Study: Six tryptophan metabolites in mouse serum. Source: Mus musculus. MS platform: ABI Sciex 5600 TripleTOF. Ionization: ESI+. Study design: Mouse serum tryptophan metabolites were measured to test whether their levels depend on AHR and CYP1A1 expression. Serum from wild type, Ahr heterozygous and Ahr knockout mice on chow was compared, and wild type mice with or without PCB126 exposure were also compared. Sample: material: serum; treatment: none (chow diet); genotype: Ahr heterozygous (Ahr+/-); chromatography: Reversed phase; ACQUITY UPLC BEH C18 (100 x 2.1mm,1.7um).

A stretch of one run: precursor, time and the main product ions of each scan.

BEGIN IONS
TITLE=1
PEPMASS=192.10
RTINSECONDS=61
134.018 999
END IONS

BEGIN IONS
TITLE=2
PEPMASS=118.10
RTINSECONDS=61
58.063 999
END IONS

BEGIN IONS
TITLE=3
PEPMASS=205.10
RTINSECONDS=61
128.068 999
END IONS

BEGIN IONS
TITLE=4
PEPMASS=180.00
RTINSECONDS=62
162.066 999
END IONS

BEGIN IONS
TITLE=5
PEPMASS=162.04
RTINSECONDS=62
71.069 152
85.083 999
END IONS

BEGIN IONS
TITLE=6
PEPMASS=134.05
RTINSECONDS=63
134.019 999
END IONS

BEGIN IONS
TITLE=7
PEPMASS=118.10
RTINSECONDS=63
57.889 23
58.065 999
59.072 243
END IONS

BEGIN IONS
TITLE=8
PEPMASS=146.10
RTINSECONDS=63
72.081 999
END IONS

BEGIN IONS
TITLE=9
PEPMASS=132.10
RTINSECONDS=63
68.049 999
86.060 606
132.100 546
END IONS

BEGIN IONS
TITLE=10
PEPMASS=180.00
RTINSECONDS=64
59.952 999
END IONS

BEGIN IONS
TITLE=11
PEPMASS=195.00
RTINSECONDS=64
177.091 999
END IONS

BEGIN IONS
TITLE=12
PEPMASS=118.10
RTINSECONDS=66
56.050 25
58.065 999
59.073 329
END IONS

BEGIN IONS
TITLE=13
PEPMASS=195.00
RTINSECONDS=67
58.064 154
59.064 48
76.073 73
81.033 56
118.087 423
119.089 279
120.092 999
195.000 58
END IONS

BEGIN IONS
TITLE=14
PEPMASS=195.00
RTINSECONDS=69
81.032 150
84.080 115
118.084 136
119.085 273
120.091 183
168.029 999
195.001 559
END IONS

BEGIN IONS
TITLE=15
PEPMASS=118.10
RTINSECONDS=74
56.050 24
58.065 999
59.073 341
70.064 72
72.080 450
72.940 43
76.928 26
END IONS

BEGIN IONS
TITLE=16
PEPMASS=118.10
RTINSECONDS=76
56.050 25
57.889 41
58.065 999
59.073 266
71.930 36
72.081 104
72.939 29
END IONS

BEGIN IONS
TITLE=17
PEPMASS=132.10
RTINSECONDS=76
55.936 56
55.942 21
58.068 21
69.046 23
72.931 32
72.939 24
86.062 30
87.055 26
90.054 461
90.903 999
90.969 27
114.061 95
115.058 40
132.100 54
END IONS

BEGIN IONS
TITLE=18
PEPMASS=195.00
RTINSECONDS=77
81.046 106
82.047 54
82.053 241
82.063 161
95.062 899
109.064 247
119.002 484
122.069 196
124.086 668
136.047 345
149.077 649
149.088 144
150.068 217
195.001 999
END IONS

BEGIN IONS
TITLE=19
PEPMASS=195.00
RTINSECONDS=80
68.051 312
81.049 255
109.065 99
124.088 999
149.080 230
END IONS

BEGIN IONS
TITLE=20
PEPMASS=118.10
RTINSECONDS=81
55.936 22
58.064 999
59.074 150
71.928 44
72.080 98
72.936 209
END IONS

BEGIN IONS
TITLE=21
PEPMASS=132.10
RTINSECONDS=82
55.935 100
62.927 31
71.933 27
72.936 50
73.938 22
86.060 33
90.056 180
90.903 999
END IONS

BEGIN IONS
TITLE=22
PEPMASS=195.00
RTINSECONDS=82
55.054 101
95.062 266
132.053 627
135.890 477
149.082 999
END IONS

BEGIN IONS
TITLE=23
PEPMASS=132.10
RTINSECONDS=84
55.934 121
56.937 30
68.049 33
72.932 47
72.937 118
90.051 45
90.060 60
90.090 23
90.903 999
132.103 41
END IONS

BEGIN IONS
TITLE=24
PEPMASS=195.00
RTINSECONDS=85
56.941 93
57.934 375
70.065 412
79.019 110
98.975 368
110.973 260
149.078 301
150.951 999
176.997 656
END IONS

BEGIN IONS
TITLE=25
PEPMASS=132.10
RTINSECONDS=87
72.928 59
86.063 159
90.056 999
END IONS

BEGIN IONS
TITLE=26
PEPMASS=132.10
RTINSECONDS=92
55.934 79
56.963 23
62.929 69
71.997 26
72.937 234
86.061 45
88.037 28
90.054 124
90.903 999
113.964 61
END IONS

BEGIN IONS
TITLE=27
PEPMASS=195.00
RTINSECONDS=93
55.017 193
60.939 271
68.054 215
77.038 495
107.045 359
111.061 366
130.062 999
131.078 745
132.051 199
132.894 200
135.042 504
136.041 303
136.049 207
146.059 315
149.083 424
159.059 996
163.079 332
186.107 237
END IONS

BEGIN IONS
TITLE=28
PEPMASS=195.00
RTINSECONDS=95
72.937 233
95.051 333
108.050 355
130.060 700
135.045 238
136.047 999
164.020 699
178.009 273
END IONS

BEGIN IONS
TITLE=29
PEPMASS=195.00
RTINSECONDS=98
55.935 320
72.939 366
81.064 514
90.901 544
108.048 297
122.024 473
136.042 500
136.050 999
149.080 349
153.910 177
176.921 380
177.099 760
END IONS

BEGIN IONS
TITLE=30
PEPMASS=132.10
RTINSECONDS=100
55.934 127
71.927 37
72.936 222
87.054 33
89.940 50
90.057 191
90.903 999
90.940 84
113.962 28
114.069 28
END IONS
